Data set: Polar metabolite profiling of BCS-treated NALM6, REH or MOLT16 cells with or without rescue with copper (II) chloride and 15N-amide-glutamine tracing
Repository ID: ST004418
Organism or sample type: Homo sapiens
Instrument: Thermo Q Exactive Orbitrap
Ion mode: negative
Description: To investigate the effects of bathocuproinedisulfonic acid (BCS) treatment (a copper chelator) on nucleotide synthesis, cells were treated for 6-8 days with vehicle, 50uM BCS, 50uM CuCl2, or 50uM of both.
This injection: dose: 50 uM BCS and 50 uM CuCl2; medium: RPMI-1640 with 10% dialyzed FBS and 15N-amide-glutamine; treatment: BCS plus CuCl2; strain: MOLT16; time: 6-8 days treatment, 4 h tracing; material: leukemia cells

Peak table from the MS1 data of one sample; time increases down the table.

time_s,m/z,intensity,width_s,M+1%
666,424.040,3.5e5,7,-
666,278.057,3.4e5,5,-
666,310.989,2.7e5,10,-
666,239.004,2.4e5,5,-
666,161.027,2.4e5,7,-
666,245.972,2.2e5,3,-
666,273.026,1.8e5,7,-
666,335.044,1.7e5,9,-
666,290.008,1.6e5,3,-
666,217.036,1.5e5,6,-
666,319.044,1.4e5,6,-
667,437.019,1.7e6,6,15
667,363.069,1.4e6,6,13
667,138.021,1.4e6,10,10
667,425.039,1.2e6,6,-
667,198.991,1.1e6,18,9
667,134.049,1.1e6,7,-
667,306.986,9.6e5,6,13
667,392.904,7.9e5,6,12
667,367.487,5.7e5,6,25
667,157.013,4.7e5,7,-
667,169.993,4.5e5,12,-
667,545.969,4.3e5,6,14
667,165.042,4.0e5,7,-
667,291.084,3.6e5,6,-
667,421.043,2.7e5,6,-
667,362.085,2.5e5,6,-
667,303.036,2.4e5,6,-
667,341.073,2.0e5,8,-
667,143.109,2.0e5,9,-
667,293.176,2.0e5,6,-
667,452.994,1.9e5,4,23
667,277.057,1.7e5,6,-
667,587.981,1.6e5,7,-
667,219.176,1.5e5,6,-
667,289.116,1.5e5,6,-
667,198.005,1.4e5,16,-
667,402.996,1.4e5,3,-
669,117.021,1.2e6,19,-
669,264.474,9.9e5,6,-
